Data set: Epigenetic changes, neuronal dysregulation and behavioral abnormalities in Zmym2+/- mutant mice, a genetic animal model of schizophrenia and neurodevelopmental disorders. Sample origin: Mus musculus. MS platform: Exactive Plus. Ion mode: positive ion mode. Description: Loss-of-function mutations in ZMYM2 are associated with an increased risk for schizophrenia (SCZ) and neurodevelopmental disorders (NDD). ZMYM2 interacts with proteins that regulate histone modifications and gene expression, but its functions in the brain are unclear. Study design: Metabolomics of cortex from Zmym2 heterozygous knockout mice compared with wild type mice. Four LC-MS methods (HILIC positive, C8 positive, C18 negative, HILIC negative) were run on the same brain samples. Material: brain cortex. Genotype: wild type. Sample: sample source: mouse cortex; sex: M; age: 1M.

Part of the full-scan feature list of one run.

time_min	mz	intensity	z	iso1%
9.88	646.578	3.2e5	1	39
9.88	912.646	2.8e5	1	53
9.88	847.666	2.0e5	2	98
9.88	756.635	1.6e5	1	58
9.88	839.704	9.9e4	-	-
9.88	986.650	9.2e4	-	-
9.88	654.531	7.8e4	-	-
9.88	624.592	7.7e4	-	-
9.88	299.259	7.5e4	-	-
9.89	666.641	4.3e5	1	56
9.89	929.637	1.7e5	-	-
9.89	442.390	1.3e5	-	-
9.89	806.571	8.2e4	-	-
9.89	962.689	1.7e5	1	70
9.89	706.684	1.6e5	-	-
9.89	629.551	1.3e5	-	-
9.89	926.662	1.0e5	-	-
9.89	934.630	1.0e5	-	-
9.89	430.889	9.3e4	-	-
9.89	770.609	8.5e4	-	-
9.90	430.354	8.2e4	-	-
9.90	568.495	7.8e4	-	-
9.90	610.542	7.5e4	-	-
9.90	598.542	1.8e5	-	-
9.90	640.516	8.4e4	-	-
9.90	686.585	2.2e5	1	44
9.90	651.639	1.1e5	-	-
9.90	707.686	9.9e4	-	-
9.90	441.359	7.5e4	-	-
9.91	746.609	1.6e5	-	-
9.91	500.432	9.1e4	-	-
9.91	751.565	7.9e4	-	-
9.91	774.638	3.4e5	1	57
9.91	847.685	9.4e4	-	-
9.91	631.567	8.4e4	-	-
9.92	876.692	7.5e5	1	54
9.92	667.608	2.3e5	-	-
9.92	855.714	2.0e5	1	28
9.92	754.574	2.0e5	1	49
9.92	798.639	1.3e5	-	-
9.92	653.549	1.3e5	-	-
9.92	411.384	8.0e4	-	-
9.93	824.620	1.1e5	1	55
9.93	482.494	1.1e5	-	-
9.93	612.558	9.8e4	-	-
9.94	800.699	2.3e5	-	-
9.94	680.620	2.0e5	1	59
9.94	687.535	8.6e4	-	-
9.94	671.560	6.4e5	1	38
9.94	666.605	5.3e5	-	-
9.94	822.681	5.3e5	1	45
9.94	661.540	4.9e5	1	43
9.94	677.514	1.2e5	-	-
9.94	878.699	1.2e5	-	-
9.94	465.468	9.2e4	-	-
9.94	603.498	7.5e4	-	-
9.95	646.612	1.7e5	-	-
9.95	625.633	1.0e5	-	-
9.95	832.614	1.0e5	-	-
9.95	599.545	9.1e4	-	-
9.96	624.630	2.2e5	-	-
9.96	852.591	1.0e5	1	79
9.96	870.688	8.9e4	-	-
9.96	868.682	5.1e5	-	-
9.97	830.606	3.0e5	1	53
9.97	930.603	9.1e4	1	74
9.97	914.636	1.6e5	1	55
9.98	830.665	6.7e5	-	-
9.98	936.619	3.3e5	1	65
9.98	869.685	2.8e5	-	-
9.98	827.702	1.5e5	-	-
9.98	811.642	1.2e5	-	-
9.99	790.678	4.1e5	1	45
9.99	690.638	9.1e4	-	-
9.99	831.669	3.8e5	-	-
9.99	800.655	3.6e5	1	38
9.99	770.651	1.0e5	-	-
10.00	650.646	4.0e5	1	47
10.00	887.550	1.2e5	-	-
10.00	796.556	8.5e4	-	-
10.00	892.687	1.8e5	1	76
10.01	802.668	7.6e5	1	57
10.01	843.742	4.5e5	1	50
10.01	668.656	3.0e5	1	47
10.01	896.653	7.6e4	1	70
10.01	802.572	4.1e5	1	56
10.01	632.635	2.2e5	1	47
10.01	903.671	9.6e4	-	-
10.02	919.660	1.9e5	1	47
10.02	514.411	9.8e4	-	-
10.03	856.680	4.1e5	1	52
10.03	670.600	2.0e5	-	-
10.03	902.669	1.5e5	-	-
10.03	621.631	1.3e5	-	-
10.03	824.655	1.1e5	1	58
10.03	458.385	9.6e4	-	-
10.03	648.595	8.5e4	-	-
10.03	854.699	4.0e5	-	-
10.03	894.697	8.2e4	-	-
10.03	839.719	1.9e5	1	38
